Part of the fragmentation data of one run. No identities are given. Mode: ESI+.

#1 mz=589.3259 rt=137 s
mz|RelativeIntensity
59.062|19
184.073|14
341.307|3
487.283|7
503.255|4
524.369|37
546.353|14
562.327|16
582.417|3
589.327|100

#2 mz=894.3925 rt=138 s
mz|RelativeIntensity
415.257|4
521.137|5
573.419|3
594.171|6
616.178|6
628.500|24
633.456|77
638.157|4
656.171|84
894.401|100

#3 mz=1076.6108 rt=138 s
mz|RelativeIntensity
487.281|6
521.142|6
546.355|78
594.168|9
626.163|4
628.497|4
633.455|13
656.170|100
894.403|85
1076.623|26

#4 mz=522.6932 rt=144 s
mz|RelativeIntensity
86.098|2
104.109|15
124.999|7
184.073|100
184.094|3
504.352|13
520.696|11

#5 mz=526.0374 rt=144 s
mz|RelativeIntensity
104.108|16
105.111|5
125.000|8
184.074|100
185.077|23
186.078|12
506.361|8
507.365|10
508.368|26
524.372|6

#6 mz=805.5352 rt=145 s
mz|RelativeIntensity
104.107|11
184.073|11
506.362|10
524.369|4
543.345|5
543.848|6
545.401|12
550.386|30
550.834|6
805.531|100

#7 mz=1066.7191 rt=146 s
mz|RelativeIntensity
184.073|3
506.360|7
524.371|49
538.387|2
627.474|3
805.030|2
805.538|1
1047.737|100
1048.739|1
1066.713|46

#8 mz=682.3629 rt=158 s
mz|RelativeIntensity
337.025|3
393.087|3
469.118|2
525.180|8
581.245|23
637.307|25
680.183|1
682.365|100

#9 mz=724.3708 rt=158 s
mz|RelativeIntensity
88.076|4
88.113|92
581.244|7
637.306|17
638.308|3
682.367|8
695.361|100

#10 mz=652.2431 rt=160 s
mz|RelativeIntensity
184.071|41
337.023|7
525.179|14
526.180|27
581.240|18
582.246|98
635.291|21
638.306|100
650.405|29
650.438|54

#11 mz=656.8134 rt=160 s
mz|RelativeIntensity
526.183|5
527.186|8
581.242|9
582.245|12
583.248|38
584.251|12
637.305|25
638.310|11
639.312|100
640.315|46

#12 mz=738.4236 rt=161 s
mz|RelativeIntensity
102.091|3
102.128|24
525.176|3
581.240|12
637.306|32
659.286|19
664.417|11
675.257|52
675.439|5
738.416|100

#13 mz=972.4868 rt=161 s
mz|RelativeIntensity
525.180|2
581.242|17
582.246|3
635.269|1
637.303|100
638.310|31
654.331|37
655.336|10
738.407|2
972.483|18

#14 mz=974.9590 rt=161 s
mz|RelativeIntensity
525.178|3
581.243|21
582.245|5
637.305|100
638.309|23
639.312|5
654.333|9
659.288|26
660.291|5
974.965|4

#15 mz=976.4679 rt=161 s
mz|RelativeIntensity
581.241|26
582.248|8
637.304|92
638.306|52
639.312|21
654.333|8
659.287|100
660.288|35
661.294|9
974.964|14

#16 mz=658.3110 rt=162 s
mz|RelativeIntensity
528.191|5
582.249|7
583.249|8
584.252|16
585.254|31
637.305|9
638.309|16
639.312|14
640.315|13
641.317|100

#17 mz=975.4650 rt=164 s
mz|RelativeIntensity
581.243|15
582.246|7
637.306|100
638.309|55
639.312|9
654.332|17
655.335|10
659.288|76
660.291|40
975.464|44

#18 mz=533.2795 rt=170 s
mz|RelativeIntensity
119.084|15
120.088|5
133.064|6
263.126|10
397.199|8
411.178|7
510.370|3
510.393|7
531.274|100
533.279|21

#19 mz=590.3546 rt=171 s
mz|RelativeIntensity
59.062|17
119.085|10
133.062|3
263.127|12
307.117|3
397.201|12
411.180|6
531.273|100
553.256|12
576.334|28

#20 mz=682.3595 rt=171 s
mz|RelativeIntensity
531.273|73
559.167|9
576.337|21
581.245|6
590.329|55
618.181|32
618.339|24
618.378|43
637.314|23
682.363|100

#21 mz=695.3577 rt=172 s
mz|RelativeIntensity
59.062|20
531.271|42
581.233|21
590.330|25
618.180|29
618.344|13
618.379|29
637.305|23
682.364|100
695.355|95

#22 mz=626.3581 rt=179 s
mz|RelativeIntensity
88.112|7
184.074|1
496.332|3
496.345|1
498.150|3
522.372|1
539.253|1
557.162|18
616.177|100
626.359|21

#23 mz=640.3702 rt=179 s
mz|RelativeIntensity
102.127|4
496.336|3
496.365|2
498.148|3
522.367|3
539.254|2
557.164|23
616.178|100
616.394|4
626.363|34

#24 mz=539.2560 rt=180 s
mz|RelativeIntensity
131.089|2
159.079|9
184.073|13
185.075|3
250.976|2
379.282|100
477.250|3
483.189|4
521.375|7
539.257|21

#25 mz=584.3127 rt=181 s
mz|RelativeIntensity
159.079|28
175.014|8
184.072|10
231.078|7
379.280|30
483.190|15
521.378|6
539.257|100
539.390|90
584.311|77

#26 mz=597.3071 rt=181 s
mz|RelativeIntensity
59.063|21
159.081|10
455.141|17
539.256|79
539.389|28
555.284|12
584.205|32
584.314|69
584.468|21
597.308|100

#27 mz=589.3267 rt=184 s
mz|RelativeIntensity
59.062|58
371.103|1
397.202|2
411.176|2
531.275|22
576.337|8
576.406|1
582.206|5
582.391|1
589.327|100

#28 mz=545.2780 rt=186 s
mz|RelativeIntensity
149.022|5
165.031|9
183.041|20
184.074|5
229.003|43
379.110|15
383.330|11
391.283|5
435.170|100
436.344|21

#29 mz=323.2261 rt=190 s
mz|RelativeIntensity
56.965|54
163.076|55
213.091|63
261.136|46
267.195|24
285.265|49
302.188|100
302.300|25
302.311|100

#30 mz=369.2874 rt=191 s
mz|RelativeIntensity
253.253|19
271.263|4
289.291|3
313.301|1
327.289|100
331.318|1
345.299|42
351.308|29
362.328|5
369.288|64

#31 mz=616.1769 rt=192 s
mz|RelativeIntensity
203.142|3
219.174|100
515.307|3
557.161|11
574.380|3
574.403|3
580.377|5
595.494|2
597.401|45
616.176|99

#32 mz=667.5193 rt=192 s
mz|RelativeIntensity
219.174|11
327.221|7
341.236|12
359.249|7
557.163|24
597.399|16
607.495|13
616.178|100
616.347|11
667.517|77

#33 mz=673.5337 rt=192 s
mz|RelativeIntensity
327.221|13
329.243|100
341.238|22
345.231|20
359.248|13
367.283|20
557.163|12
616.177|53
667.521|99
673.536|47

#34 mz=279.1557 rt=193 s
mz|RelativeIntensity
98.976|36
116.984|19
134.997|14
149.023|100
177.007|32
177.043|22
195.018|32
201.045|23
205.083|12
219.056|27

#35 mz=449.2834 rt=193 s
mz|RelativeIntensity
59.065|6
195.019|3
279.093|10
301.144|5
353.316|5
367.281|34
389.267|15
413.266|100
413.336|10
449.285|7

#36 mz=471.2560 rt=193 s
mz|RelativeIntensity
279.094|8
301.139|3
367.283|26
389.269|4
407.254|4
413.266|40
449.277|4
449.299|5
449.367|3
471.255|100

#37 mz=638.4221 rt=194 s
mz|RelativeIntensity
59.062|9
341.238|10
359.248|11
487.284|8
546.356|14
546.391|6
602.359|100
607.500|8
621.313|5
638.428|18

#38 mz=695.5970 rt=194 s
mz|RelativeIntensity
341.238|3
350.305|5
351.308|100
546.348|5
580.535|3
593.365|3
602.353|33
607.490|2
638.422|9
695.597|28

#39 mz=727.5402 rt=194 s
mz|RelativeIntensity
327.221|6
341.239|5
345.232|6
351.308|11
383.249|5
443.268|19
607.495|8
667.519|86
719.561|100
727.537|8

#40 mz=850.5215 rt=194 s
mz|RelativeIntensity
327.220|12
341.237|6
345.232|14
443.267|15
607.499|7
667.453|5
667.516|100
719.560|45
791.448|10
850.521|43

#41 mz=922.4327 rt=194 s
mz|RelativeIntensity
443.267|6
638.171|5
656.170|75
667.458|14
667.519|60
719.561|27
727.463|6
791.447|18
850.519|68
922.430|100

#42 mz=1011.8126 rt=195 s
mz|RelativeIntensity
443.272|4
594.165|5
656.168|70
667.456|5
667.521|100
719.556|7
727.541|10
850.521|22
922.431|64
1011.812|81

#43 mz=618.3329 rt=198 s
mz|RelativeIntensity
184.074|8
369.342|1
534.391|6
552.404|50
559.166|2
618.331|100

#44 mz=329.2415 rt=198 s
mz|RelativeIntensity
62.062|3
86.103|1
109.100|1
155.085|2
270.149|2
284.297|3
284.308|4
305.249|2
312.298|3
329.243|100

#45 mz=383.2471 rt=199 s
mz|RelativeIntensity
323.227|2
341.236|15
359.248|11
364.257|1
366.119|1
367.282|100
373.256|1

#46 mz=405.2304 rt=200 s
mz|RelativeIntensity
298.089|4
341.237|30
359.247|30
364.220|5
367.281|23
383.257|7
383.285|5
383.330|100
401.290|7
405.230|20

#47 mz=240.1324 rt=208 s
mz|RelativeIntensity
85.043|44
127.087|100
240.136|73

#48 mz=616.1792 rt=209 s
mz|RelativeIntensity
259.190|1
284.295|1
296.331|3
356.298|1
371.316|3
388.394|16
498.147|2
557.165|15
614.245|1
616.177|100

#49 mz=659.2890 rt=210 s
mz|RelativeIntensity
371.319|1
388.391|4
498.150|2
557.165|21
616.178|100
616.235|2
659.294|60

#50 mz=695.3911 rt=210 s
mz|RelativeIntensity
59.062|19
557.163|9
580.542|9
616.177|51
637.340|4
657.183|3
659.298|100
659.407|2
676.230|8
677.294|7

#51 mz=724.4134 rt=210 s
mz|RelativeIntensity
88.112|10
580.534|10
616.173|7
616.208|3
637.339|2
659.289|15
659.323|5
676.233|2
677.307|3
695.363|100

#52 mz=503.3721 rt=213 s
mz|RelativeIntensity
307.105|14
341.242|5
363.168|15
391.286|21
403.352|9
419.261|4
475.293|12
492.328|5
492.403|35
503.370|100

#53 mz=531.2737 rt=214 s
mz|RelativeIntensity
119.085|100
133.063|24
157.097|4
263.130|8
307.119|6
397.197|8
411.194|6
449.339|24
490.384|4
531.272|87

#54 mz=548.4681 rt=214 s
mz|RelativeIntensity
119.085|39
133.064|11
251.199|10
263.127|5
279.230|26
307.115|5
397.202|12
531.274|100
531.440|18
548.469|15

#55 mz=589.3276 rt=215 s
mz|RelativeIntensity
59.063|22
263.128|6
307.117|6
397.204|11
411.174|4
411.188|5
531.274|100
576.333|49
576.495|8
589.328|67

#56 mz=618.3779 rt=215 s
mz|RelativeIntensity
88.113|27
397.199|8
531.276|60
559.169|16
559.472|4
576.325|7
576.349|9
589.326|100
589.446|3
618.379|84

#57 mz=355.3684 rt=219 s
mz|RelativeIntensity
59.049|2
149.055|6
176.138|3
310.308|48
332.148|3
332.209|6
332.292|100
332.326|2
338.228|3
355.364|38

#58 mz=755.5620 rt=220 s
mz|RelativeIntensity
177.090|14
383.331|15
462.266|17
480.277|65
498.289|27
503.280|7
702.396|8
702.518|100
738.530|21
755.556|25

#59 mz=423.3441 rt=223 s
mz|RelativeIntensity
121.028|2
149.023|100
167.033|8
191.070|2
209.078|2
279.159|6
337.046|1
391.283|27
391.328|1
423.344|73

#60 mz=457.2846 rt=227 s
mz|RelativeIntensity
149.024|41
279.160|12
341.239|7
345.163|8
359.248|9
391.284|81
401.225|31
415.301|10
436.342|100
457.286|44

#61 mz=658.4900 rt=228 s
mz|RelativeIntensity
133.065|3
177.090|35
345.160|4
391.283|3
401.225|7
436.343|6
457.287|11
459.259|6
617.176|6
658.489|100

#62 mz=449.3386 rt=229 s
mz|RelativeIntensity
59.062|100
184.071|2
231.172|1
365.319|2
383.328|11
387.305|1
401.341|47
429.241|16
429.330|2
449.337|47

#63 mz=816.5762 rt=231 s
mz|RelativeIntensity
184.074|18
538.424|1
770.528|2
788.544|100
798.564|6
816.572|52

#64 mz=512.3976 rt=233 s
mz|RelativeIntensity
133.085|6
177.090|30
327.201|22
358.311|17
379.359|11
421.372|7
460.378|7
467.367|12
478.388|100
512.403|69

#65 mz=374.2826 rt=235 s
mz|RelativeIntensity
310.314|15
341.078|3
341.096|22
341.114|5
341.176|4
341.265|3
341.321|9
341.352|100
357.302|3
374.282|24

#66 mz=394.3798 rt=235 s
mz|RelativeIntensity
59.062|100
149.023|12
150.026|13
151.028|20
152.033|10
381.205|7
381.295|11
381.315|6
381.387|38
394.378|26

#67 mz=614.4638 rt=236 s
mz|RelativeIntensity
133.064|6
149.024|3
151.030|4
177.090|64
381.384|3
394.298|4
394.384|5
415.233|6
555.168|2
614.461|100

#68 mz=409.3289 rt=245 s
mz|RelativeIntensity
71.086|3
149.022|100
150.026|43
167.033|14
168.037|7
279.158|4
280.162|9
312.326|22
392.287|50
409.328|32

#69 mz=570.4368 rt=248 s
mz|RelativeIntensity
133.063|8
177.091|66
371.202|10
371.231|2
391.284|9
413.269|7
436.346|9
478.351|12
478.389|100
570.436|67

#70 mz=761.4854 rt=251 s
mz|RelativeIntensity
179.106|4
184.073|4
203.143|2
219.174|90
436.343|2
614.184|1
688.397|3
701.403|3
744.458|8
761.486|100

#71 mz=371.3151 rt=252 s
mz|RelativeIntensity
59.061|21
101.060|21
111.043|15
129.054|87
147.064|75
241.181|19
259.189|48
326.341|100
326.365|26
371.321|81

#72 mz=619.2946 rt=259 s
mz|RelativeIntensity
184.073|10
562.425|2
563.230|2
580.435|27
580.486|2
588.441|7
588.468|3
589.285|9
606.449|100
619.296|64

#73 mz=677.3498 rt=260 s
mz|RelativeIntensity
59.062|4
533.226|2
558.166|5
563.230|3
589.285|15
616.175|8
617.180|100
619.294|92
636.322|8
677.346|23

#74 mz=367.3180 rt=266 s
mz|RelativeIntensity
59.055|4
84.085|3
102.129|5
138.131|4
220.971|6
235.236|4
317.185|11
334.159|5
334.311|68
367.316|100

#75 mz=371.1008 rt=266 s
mz|RelativeIntensity
59.063|13
60.084|8
268.974|6
280.093|17
285.005|23
312.328|33
326.340|61
334.309|26
355.071|13
367.320|100

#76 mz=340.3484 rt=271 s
mz|RelativeIntensity
135.118|4
149.133|4
163.147|3
265.251|3
296.330|4
303.306|17
321.315|22
323.322|11
338.343|100
340.348|58

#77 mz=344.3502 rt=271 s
mz|RelativeIntensity
233.035|1
303.305|4
305.318|2
321.316|5
323.323|5
327.079|7
327.206|2
338.342|20
340.350|27
344.350|100

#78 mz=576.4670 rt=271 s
mz|RelativeIntensity
334.243|6
344.353|9
352.250|9
360.325|100
383.331|33
383.402|16
541.457|5
559.363|4
559.474|15
576.466|19

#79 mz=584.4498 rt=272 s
mz|RelativeIntensity
177.090|49
352.248|17
360.324|100
383.330|26
383.402|25
541.462|24
559.475|38
576.463|29
576.489|20
584.456|43

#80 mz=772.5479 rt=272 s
mz|RelativeIntensity
184.073|15
344.350|4
360.325|100
681.682|2
697.659|8
772.551|81

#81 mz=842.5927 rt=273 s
mz|RelativeIntensity
184.073|29
360.323|7
697.652|1
772.549|75
772.737|1
806.572|1
824.577|22
842.591|100

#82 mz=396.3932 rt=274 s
mz|RelativeIntensity
59.062|100
101.060|1
321.316|1
338.342|18
351.345|3
361.326|17
376.301|3
379.230|2
394.303|1
396.397|21

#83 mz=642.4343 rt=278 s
mz|RelativeIntensity
119.086|31
357.262|4
385.294|7
399.150|8
487.343|3
491.334|4
505.356|7
605.315|94
625.411|100
642.438|46

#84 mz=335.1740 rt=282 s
mz|RelativeIntensity
149.023|20
159.079|6
213.162|10
215.143|8
223.052|8
243.177|16
271.204|34
279.114|14
292.983|11
335.178|100

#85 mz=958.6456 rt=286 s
mz|RelativeIntensity
271.206|1
279.116|1
335.176|2
453.123|1
509.185|8
565.247|9
621.312|100
722.429|15
958.646|35

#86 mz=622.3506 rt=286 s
mz|RelativeIntensity
223.053|18
279.116|14
280.119|11
336.182|13
453.123|15
454.128|25
509.187|36
510.191|100
565.249|14
566.254|72

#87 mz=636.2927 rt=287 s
mz|RelativeIntensity
223.053|25
224.056|13
279.115|13
280.118|11
453.124|17
454.127|31
509.187|25
510.190|70
566.252|20
622.317|100

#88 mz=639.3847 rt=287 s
mz|RelativeIntensity
335.177|9
336.181|12
453.123|10
454.127|14
509.185|25
510.188|43
565.248|12
566.250|51
621.311|11
622.311|100

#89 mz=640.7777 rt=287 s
mz|RelativeIntensity
223.052|4
454.127|6
455.130|4
510.190|15
511.193|19
566.252|5
567.255|15
622.315|6
623.318|100
624.322|29

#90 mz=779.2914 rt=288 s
mz|RelativeIntensity
455.128|4
456.133|5
511.193|13
512.194|18
568.256|14
623.313|5
624.320|81
641.344|9
719.278|100
737.291|45

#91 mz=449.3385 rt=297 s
mz|RelativeIntensity
59.062|100
383.331|27
385.346|17
403.356|9
417.376|23
427.360|11
445.223|7
445.369|70
445.410|7
449.337|62

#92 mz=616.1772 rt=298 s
mz|RelativeIntensity
174.147|2
325.311|14
440.405|1
458.422|59
498.151|2
498.164|1
557.164|13
616.179|100

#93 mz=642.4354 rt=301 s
mz|RelativeIntensity
223.052|2
453.126|4
509.186|17
535.242|5
565.251|20
591.304|2
621.312|100
625.413|12
638.339|8
642.437|5

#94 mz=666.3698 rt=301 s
mz|RelativeIntensity
509.184|9
565.251|9
621.314|65
625.416|8
626.416|13
638.341|3
642.445|5
643.291|100
643.447|3
666.370|93

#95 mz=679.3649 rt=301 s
mz|RelativeIntensity
59.063|19
433.151|3
509.185|7
565.252|8
621.312|52
625.411|4
642.442|3
643.292|42
666.369|60
679.365|100

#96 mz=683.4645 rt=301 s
mz|RelativeIntensity
59.063|4
509.184|4
565.245|5
621.311|29
623.320|7
643.295|21
666.373|39
679.365|100
679.491|5
683.465|32

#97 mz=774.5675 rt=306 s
mz|RelativeIntensity
125.001|1
184.073|27
485.366|2
608.464|4
616.169|2
717.379|1
717.464|1
717.554|35
718.213|1
774.564|100

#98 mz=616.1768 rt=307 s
mz|RelativeIntensity
325.314|8
363.171|8
419.236|7
445.370|12
458.345|5
458.422|52
475.301|6
492.410|8
557.167|15
616.178|100

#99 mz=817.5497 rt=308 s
mz|RelativeIntensity
184.073|43
219.174|38
470.230|19
576.274|23
632.337|41
675.547|90
688.398|100
744.462|34
758.571|98
800.519|17

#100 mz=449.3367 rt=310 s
mz|RelativeIntensity
59.062|100
149.022|8
173.052|6
195.020|11
195.053|4
219.055|17
237.065|5
279.095|35
279.156|5
449.339|40

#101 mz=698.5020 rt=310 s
mz|RelativeIntensity
119.085|13
385.294|21
449.337|37
501.362|13
515.464|74
519.366|21
638.453|14
639.456|100
653.449|24
656.170|62

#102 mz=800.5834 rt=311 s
mz|RelativeIntensity
184.072|20
391.283|1
392.284|2
656.173|1
697.520|1
698.529|3
723.494|1
741.441|1
782.567|48
800.575|100

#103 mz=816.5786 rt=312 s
mz|RelativeIntensity
184.072|19
392.286|1
617.443|1
697.523|1
756.555|3
758.563|2
782.565|9
798.565|2
800.577|68
816.572|100

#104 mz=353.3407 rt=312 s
mz|RelativeIntensity
59.061|3
69.070|100
116.075|5
127.088|14

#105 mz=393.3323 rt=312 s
mz|RelativeIntensity
57.071|7
149.023|97
150.027|100
151.027|47
167.033|7
168.035|14
281.163|16
353.173|8
353.360|66
393.334|96

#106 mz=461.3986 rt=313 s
mz|RelativeIntensity
149.097|5
177.090|8
228.999|5
301.144|6
335.181|6
413.266|100
417.159|60
417.255|9
429.375|14
461.399|40

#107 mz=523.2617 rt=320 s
mz|RelativeIntensity
107.049|4
131.049|4
131.084|9
144.055|3
159.020|8
159.080|49
215.083|9
253.123|6
449.336|18
523.263|100

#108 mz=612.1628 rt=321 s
mz|RelativeIntensity
159.080|13
223.064|26
225.042|13
297.083|50
299.062|91
355.070|68
373.082|13
523.262|100
595.132|18
612.163|55

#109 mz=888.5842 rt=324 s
mz|RelativeIntensity
59.062|3
184.072|3
387.290|2
772.548|46
800.497|12
801.497|1
829.501|1
853.532|1
857.573|2
888.583|100

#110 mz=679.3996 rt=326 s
mz|RelativeIntensity
59.062|8
229.098|1
340.357|11
415.179|4
565.274|1
619.186|2
621.349|100
649.337|2
666.382|17
679.399|79

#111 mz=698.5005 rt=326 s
mz|RelativeIntensity
119.085|15
340.357|1
385.295|3
519.368|3
621.347|4
653.442|30
656.172|2
679.397|12
696.264|1
698.501|100

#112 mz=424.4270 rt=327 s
mz|RelativeIntensity
59.062|100
97.073|4
133.081|3
133.091|3
177.111|5
239.150|8
278.023|14
362.340|35
424.423|8

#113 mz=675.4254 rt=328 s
mz|RelativeIntensity
119.085|3
184.072|4
385.295|4
519.367|5
533.373|2
616.175|7
651.365|2
653.441|100
670.467|36
675.422|73

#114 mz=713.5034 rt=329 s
mz|RelativeIntensity
184.073|32
654.476|2
675.428|2
701.562|100
713.509|18

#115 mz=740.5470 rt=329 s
mz|RelativeIntensity
88.112|11
184.075|3
350.339|3
530.478|4
653.431|2
654.468|5
701.559|61
713.501|39
713.581|2
740.547|100

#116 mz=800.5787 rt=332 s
mz|RelativeIntensity
184.073|25
431.096|2
617.455|5
689.557|2
704.531|2
741.451|5
754.541|15
778.233|5
778.539|100
800.574|22

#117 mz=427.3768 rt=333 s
mz|RelativeIntensity
131.087|2
145.098|2
203.130|7
203.142|3
213.166|2
247.243|2
315.249|2
366.374|32
383.333|100
427.378|11

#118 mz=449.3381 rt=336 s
mz|RelativeIntensity
59.062|80
149.023|24
167.027|2
167.035|1
279.159|3
301.148|3
350.341|3
391.284|46
413.266|100
436.342|57

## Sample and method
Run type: pooled QC
Dataset: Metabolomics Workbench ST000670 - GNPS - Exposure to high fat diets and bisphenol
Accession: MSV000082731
